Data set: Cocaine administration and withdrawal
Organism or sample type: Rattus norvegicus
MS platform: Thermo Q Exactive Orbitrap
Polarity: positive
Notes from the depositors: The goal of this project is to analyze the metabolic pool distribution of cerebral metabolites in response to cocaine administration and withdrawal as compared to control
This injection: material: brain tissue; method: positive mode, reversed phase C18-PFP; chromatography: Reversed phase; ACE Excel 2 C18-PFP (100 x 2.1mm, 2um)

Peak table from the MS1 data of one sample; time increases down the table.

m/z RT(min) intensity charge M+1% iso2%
605.6 2.87 6.0e4 - - -
905.2 2.87 6.0e4 - - -
830.4 2.87 5.3e4 - - -
646.5 2.87 4.8e4 - - -
710.2 2.87 4.5e4 - - -
828.6 2.87 4.3e4 - - -
868.8 2.87 4.2e4 - - -
618.3 2.87 4.1e4 - - -
859.9 2.87 3.8e4 - - -
999.6 2.87 3.8e4 - - -
869.9 2.87 3.8e4 - - -
552.8 2.87 3.8e4 - - -
281.3 2.87 3.7e4 - - -
728.8 2.87 1.4e5 - - -
900.7 2.87 1.1e5 - - -
717.7 2.87 1.1e5 - - -
437.6 2.87 1.1e5 - - -
651.4 2.87 9.6e4 - - -
658.1 2.87 9.6e4 - - -
314.3 2.87 6.7e4 - - -
521.4 2.87 5.4e4 1 53 -
888.2 2.88 8.9e4 1 58 -
456.8 2.88 8.8e4 - - -
405.4 2.88 7.9e4 - - -
692.3 2.88 6.2e4 - - -
571.3 2.88 6.0e4 - - -
638.1 2.88 4.8e4 - - -
683.7 2.88 4.6e4 - - -
681.5 2.88 4.3e4 - - -
397.1 2.88 3.7e4 - - -
616.5 2.88 3.7e4 - - -
735.5 2.88 3.2e4 - - -
790.4 2.89 1.4e5 - - -
760.4 2.89 1.2e5 1 57 -
831.6 2.89 7.0e4 - - -
540.9 2.89 6.2e4 1 39 -
678.1 2.89 6.0e4 - - -
665.7 2.89 5.1e4 - - -
699.3 2.89 5.0e4 - - -
495.3 2.89 4.6e4 - - -
691.2 2.89 4.2e4 - - -
690.5 2.89 4.0e4 - - -
573.5 2.89 3.5e4 - - -
584.0 2.89 3.5e4 - - -
529.7 2.89 8.3e4 - - -
838.2 2.89 6.6e4 - - -
645.6 2.89 5.8e4 - - -
629.8 2.89 5.2e4 - - -
689.9 2.89 4.5e4 - - -
977.7 2.89 3.9e4 1 71 -
993.0 2.89 3.9e4 - - -
535.0 2.89 3.8e4 - - -
865.8 2.89 3.5e4 - - -
531.6 2.89 3.2e4 - - -
675.9 2.90 1.5e5 - - -
695.6 2.90 1.3e5 1 33 -
822.5 2.90 9.1e4 - - -
795.1 2.90 5.8e4 1 78 -
646.0 2.90 4.4e4 - - -
685.2 2.90 3.9e4 - - -
639.2 2.90 3.3e4 - - -
823.2 2.91 1.1e5 1 49 26
567.7 2.91 8.9e4 - - -
867.0 2.91 7.5e4 - - -
768.6 2.91 6.7e4 - - -
821.6 2.91 6.5e4 - - -
494.1 2.91 5.6e4 - - -
828.4 2.91 5.5e4 - - -
859.3 2.91 4.9e4 1 53 -
830.9 2.91 4.4e4 - - -
901.7 2.91 4.2e4 - - -
276.4 2.91 4.1e4 - - -
908.4 2.91 3.7e4 - - -
496.8 2.91 3.5e4 - - -
497.5 2.91 3.4e4 - - -
490.7 2.91 1.1e5 1 24 -
617.2 2.91 9.2e4 - - -
936.4 2.91 8.9e4 1 56 -
900.0 2.91 8.6e4 1 82 -
376.2 2.91 7.8e4 - - -
928.4 2.91 7.5e4 - - -
935.5 2.91 7.3e4 - - -
775.8 2.91 6.9e4 - - -
593.1 2.91 6.7e4 - - -
880.0 2.91 6.0e4 - - -
834.8 2.91 4.9e4 - - -
911.0 2.91 4.7e4 1 76 -
374.6 2.91 4.6e4 - - -
968.8 2.91 4.1e4 - - -
332.8 2.91 3.6e4 - - -
763.8 2.91 3.6e4 1 74 -
856.8 2.92 1.1e5 - - -
300.2 2.92 1.0e5 - - -
892.3 2.92 9.1e4 - - -
687.2 2.92 7.1e4 - - -
657.5 2.92 7.0e4 - - -
931.4 2.92 6.8e4 - - -
654.3 2.92 6.0e4 - - -
389.5 2.92 5.5e4 1 28 -
301.3 2.92 5.1e4 - - -
774.4 2.92 5.1e4 - - -
275.8 2.92 5.1e4 - - -
950.6 2.92 4.5e4 1 70 -
953.0 2.92 4.4e4 - - -
984.8 2.92 4.3e4 1 96 -
919.3 2.92 3.9e4 - - -
662.6 2.92 3.4e4 - - -
866.2 2.93 1.5e5 - - -
439.9 2.93 1.5e5 - - -
441.8 2.93 1.3e5 - - -
198.2 2.93 1.2e5 - - -
857.8 2.93 1.0e5 1 73 -
440.9 2.93 9.9e4 - - -
748.7 2.93 9.2e4 - - -
727.6 2.93 9.1e4 - - -
454.0 2.93 8.9e4 - - -
938.5 2.93 8.1e4 - - -
695.2 2.93 8.0e4 - - -
821.0 2.93 7.5e4 - - -
898.0 2.93 6.0e4 - - -
808.1 2.93 5.6e4 - - -
853.4 2.93 5.5e4 - - -
210.0 2.93 5.3e4 - - -
994.1 2.93 4.8e4 - - -
594.5 2.93 4.2e4 - - -
831.3 2.93 4.2e4 - - -
780.1 2.93 4.1e4 - - -
778.7 2.93 3.9e4 - - -
974.7 2.93 3.9e4 - - -
972.4 2.93 1.1e5 - - -
962.1 2.93 5.4e4 - - -
714.0 2.93 5.3e4 - - -
552.1 2.93 5.1e4 - - -
689.4 2.93 4.9e4 - - -
236.2 2.93 3.9e4 - - -
844.9 2.93 3.9e4 - - -
827.5 2.93 3.8e4 - - -
117.2 2.93 3.3e4 - - -
752.5 2.94 1.4e5 1 65 -
882.9 2.94 1.4e5 1 27 -
735.2 2.94 1.4e5 - - -
613.0 2.94 1.3e5 - - -
704.3 2.94 1.2e5 - - -
705.2 2.94 1.1e5 1 47 -
529.4 2.94 9.0e4 - - -
902.1 2.94 8.9e4 1 62 -
648.0 2.94 8.8e4 - - -
587.8 2.94 8.6e4 - - -
663.6 2.94 7.4e4 - - -
750.1 2.94 7.4e4 1 36 -
879.3 2.94 7.3e4 - - -
891.2 2.94 7.2e4 - - -
653.2 2.94 7.0e4 - - -
659.9 2.94 6.7e4 - - -
737.6 2.94 6.4e4 - - -
617.7 2.94 6.3e4 - - -
142.2 2.94 6.0e4 - - -
783.6 2.94 6.0e4 1 49 -
712.8 2.94 5.7e4 - - -
784.9 2.94 5.6e4 - - -
739.6 2.94 5.5e4 - - -
732.9 2.94 5.3e4 - - -
785.8 2.94 5.2e4 1 60 -
631.9 2.94 5.1e4 - - -
773.2 2.94 4.9e4 - - -
899.4 2.94 4.7e4 - - -
907.9 2.94 4.7e4 1 89 -
750.6 2.94 4.6e4 1 58 -
924.4 2.94 4.6e4 1 77 -
668.9 2.94 4.4e4 - - -
415.4 2.94 3.9e4 - - -
307.3 2.94 3.7e4 - - -
839.4 2.94 3.7e4 - - -
832.7 2.94 3.6e4 - - -
609.4 2.94 3.4e4 - - -
871.8 2.94 3.3e4 - - -
648.5 2.95 1.4e5 - - -
747.8 2.95 1.1e5 - - -
726.8 2.95 9.6e4 1 69 -
882.3 2.95 9.3e4 - - -
788.9 2.95 9.2e4 1 53 -
614.1 2.95 9.1e4 - - -
888.4 2.95 8.9e4 - - -
671.4 2.95 6.0e4 - - -
589.0 2.95 5.4e4 - - -
881.0 2.95 5.3e4 - - -
969.7 2.95 5.1e4 - - -
746.6 2.95 5.1e4 - - -
730.4 2.95 4.8e4 - - -
688.3 2.95 4.7e4 - - -
956.4 2.95 4.2e4 - - -
983.8 2.95 4.1e4 - - -
651.5 2.95 1.2e5 1 35 -
664.5 2.95 8.5e4 - - -
615.6 2.95 7.5e4 - - -
263.2 2.95 7.4e4 - - -
890.4 2.95 7.1e4 - - -
279.7 2.95 7.0e4 - - -
904.0 2.95 6.5e4 - - -
341.4 2.95 6.3e4 1 26 -
610.3 2.95 5.9e4 1 61 -
791.2 2.95 5.6e4 - - -
959.3 2.95 5.5e4 - - -
889.0 2.95 4.9e4 - - -
738.1 2.95 4.8e4 - - -
715.1 2.95 4.7e4 - - -
605.0 2.95 4.3e4 - - -
902.8 2.95 4.2e4 - - -
519.5 2.95 3.6e4 - - -
670.8 2.95 3.2e4 - - -
622.2 2.95 3.2e4 - - -
893.2 2.96 6.6e4 - - -
806.2 2.96 6.5e4 - - -
766.9 2.96 6.2e4 - - -
783.9 2.96 5.4e4 - - -
744.4 2.96 4.3e4 - - -
976.7 2.96 4.3e4 - - -
481.3 2.96 3.5e4 - - -
933.8 2.96 3.5e4 - - -
916.0 2.96 3.3e4 - - -
817.2 2.97 1.4e5 - - -
806.9 2.97 8.9e4 - - -
845.8 2.97 8.1e4 1 65 -
605.4 2.97 6.9e4 - - -
842.9 2.97 5.8e4 - - -
659.0 2.97 5.4e4 - - -
830.7 2.97 5.3e4 - - -
602.1 2.97 4.8e4 - - -
880.5 2.97 4.8e4 - - -
886.0 2.97 4.7e4 - - -
742.9 2.97 4.1e4 - - -
984.3 2.97 4.0e4 - - -
944.3 2.97 3.9e4 1 77 -
995.3 2.97 3.7e4 - - -
476.9 2.97 9.7e4 - - -
640.5 2.97 9.1e4 - - -
644.9 2.97 6.7e4 - - -
658.2 2.97 5.8e4 - - -
838.8 2.97 4.0e4 - - -
693.6 2.97 4.0e4 - - -
832.4 2.97 4.0e4 - - -
884.5 2.97 3.9e4 - - -
858.2 2.97 3.5e4 - - -
804.9 2.97 3.5e4 - - -
621.4 2.97 3.4e4 - - -
863.9 2.97 3.2e4 - - -
632.6 2.98 1.1e5 - - -
743.4 2.98 6.7e4 - - -
579.8 2.98 6.0e4 1 50 -
630.8 2.98 4.9e4 - - -
732.1 2.98 4.9e4 - - -
243.2 2.98 4.0e4 - - -
686.8 2.98 4.0e4 - - -
262.1 2.98 3.7e4 - - -
661.0 2.98 3.4e4 - - -
723.7 2.99 1.5e5 - - -
95.7 2.99 1.2e5 - - -
688.9 2.99 1.2e5 - - -
633.1 2.99 1.1e5 1 57 -
843.2 2.99 8.0e4 - - -
653.9 2.99 6.7e4 - - -
933.2 2.99 6.0e4 - - -
873.9 2.99 5.9e4 - - -
886.7 2.99 5.5e4 - - -
755.0 2.99 5.3e4 - - -
795.9 2.99 5.3e4 - - -
645.4 2.99 5.2e4 - - -
834.2 2.99 4.6e4 - - -
943.2 2.99 4.1e4 - - -
927.2 2.99 3.6e4 - - -
739.3 2.99 3.5e4 - - -
543.2 2.99 3.5e4 - - -
800.3 2.99 1.2e5 1 79 -
722.5 2.99 9.8e4 - - -
682.2 2.99 8.6e4 - - -
254.1 2.99 5.4e4 - - -
826.1 2.99 5.2e4 - - -
843.8 2.99 5.1e4 - - -
666.9 2.99 4.8e4 - - -
758.6 2.99 4.8e4 - - -
696.4 2.99 4.5e4 1 59 -
836.4 2.99 4.3e4 - - -
667.6 2.99 3.7e4 - - -
785.4 2.99 3.6e4 - - -
567.3 3.00 7.1e4 - - -
637.1 3.00 6.2e4 - - -
860.7 3.00 4.4e4 - - -
753.2 3.00 3.8e4 - - -
914.1 3.00 3.5e4 - - -
708.3 3.01 1.1e5 - - -
606.9 3.01 8.6e4 - - -
607.7 3.01 7.9e4 - - -
826.9 3.01 5.5e4 1 63 -
643.2 3.01 5.0e4 - - -
804.4 3.01 4.3e4 - - -
569.4 3.01 3.9e4 - - -
866.5 3.01 3.5e4 - - -
797.3 3.01 3.4e4 - - -
859.6 3.01 3.2e4 - - -
833.3 3.01 3.2e4 - - -
801.2 3.01 1.1e5 1 79 -
633.6 3.01 1.1e5 - - -
784.2 3.01 8.2e4 - - -
827.4 3.01 8.0e4 - - -
930.5 3.01 7.6e4 - - -
856.7 3.01 7.5e4 1 72 -
841.1 3.01 7.3e4 - - -
627.2 3.01 6.6e4 1 58 -
674.3 3.01 6.5e4 - - -
637.6 3.01 6.2e4 - - -
624.7 3.01 5.9e4 - - -
807.5 3.01 5.8e4 - - -
691.9 3.01 5.7e4 - - -
280.3 3.01 5.4e4 - - -
91.2 3.01 5.4e4 - - -
559.7 3.01 5.3e4 - - -
725.7 3.01 5.3e4 - - -
563.6 3.01 4.8e4 - - -
681.3 3.01 4.7e4 - - -
764.1 3.01 4.6e4 - - -
687.6 3.01 4.6e4 - - -
899.4 3.01 4.5e4 - - -
646.3 3.01 4.5e4 - - -
848.0 3.01 4.5e4 - - -
953.6 3.01 4.4e4 - - -
333.3 3.01 4.4e4 - - -
248.2 3.01 3.9e4 - - -
100.2 3.01 3.4e4 - - -
913.6 3.01 3.2e4 1 84 -
583.4 3.02 1.4e5 1 20 -
811.8 3.02 1.3e5 - - -
237.2 3.02 1.1e5 - - -
711.6 3.02 9.8e4 - - -
216.2 3.02 9.0e4 - - -
909.3 3.02 7.8e4 - - -
211.2 3.02 7.3e4 - - -
346.3 3.02 6.7e4 - - -
636.2 3.02 6.1e4 - - -
647.2 3.02 5.0e4 - - -
347.2 3.02 4.7e4 - - -
569.1 3.02 4.5e4 - - -
986.9 3.02 4.4e4 - - -
861.8 3.02 4.1e4 - - -
875.6 3.02 3.8e4 - - -
760.0 3.02 3.8e4 - - -
273.2 3.02 3.7e4 - - -
663.6 3.02 3.6e4 - - -
348.2 3.02 3.2e4 - - -
808.3 3.02 7.4e4 1 55 -
628.6 3.02 6.8e4 - - -
947.8 3.02 4.9e4 1 76 -
845.2 3.02 4.7e4 - - -
613.9 3.02 4.5e4 - - -
606.1 3.02 4.3e4 - - -
731.9 3.02 4.2e4 - - -
360.4 3.02 3.4e4 - - -
225.2 3.02 3.3e4 - - -
631.7 3.02 3.3e4 - - -
781.0 3.03 7.6e4 - - -
629.2 3.03 6.0e4 - - -
815.5 3.03 5.2e4 - - -
358.2 3.03 3.8e4 - - -
986.3 3.03 3.7e4 - - -
983.5 3.03 3.6e4 - - -
853.9 3.03 3.6e4 - - -
919.7 3.03 3.4e4 1 68 -
832.1 3.03 3.3e4 - - -
842.0 3.03 3.2e4 - - -
793.2 3.04 1.5e5 - - -
739.8 3.04 8.4e4 - - -
769.7 3.04 8.0e4 - - -
740.5 3.04 7.2e4 - - -
986.0 3.04 7.1e4 - - -
692.7 3.04 5.7e4 - - -
695.5 3.04 5.2e4 - - -
625.9 3.04 4.2e4 - - -
862.7 3.04 4.0e4 - - -
912.4 3.04 4.0e4 - - -
690.1 3.04 3.5e4 - - -
688.5 3.04 3.3e4 - - -
673.4 3.05 1.5e5 - - -
898.1 3.05 6.3e4 - - -
603.1 3.05 6.0e4 - - -
666.8 3.05 4.2e4 - - -
593.0 3.05 4.0e4 - - -
714.2 3.05 3.7e4 - - -
707.6 3.05 9.8e4 - - -
897.6 3.05 8.3e4 - - -
713.5 3.05 8.1e4 - - -
759.7 3.05 5.5e4 - - -
654.8 3.05 4.7e4 - - -
209.1 3.05 3.9e4 - - -
847.1 3.05 3.3e4 - - -
96.0 3.06 1.3e5 - - -
854.7 3.06 1.2e5 1 36 -
707.9 3.06 1.1e5 - - -
642.0 3.06 1.1e5 - - -
778.0 3.06 7.2e4 - - -
780.1 3.06 7.1e4 - - -
332.2 3.06 6.8e4 - - -
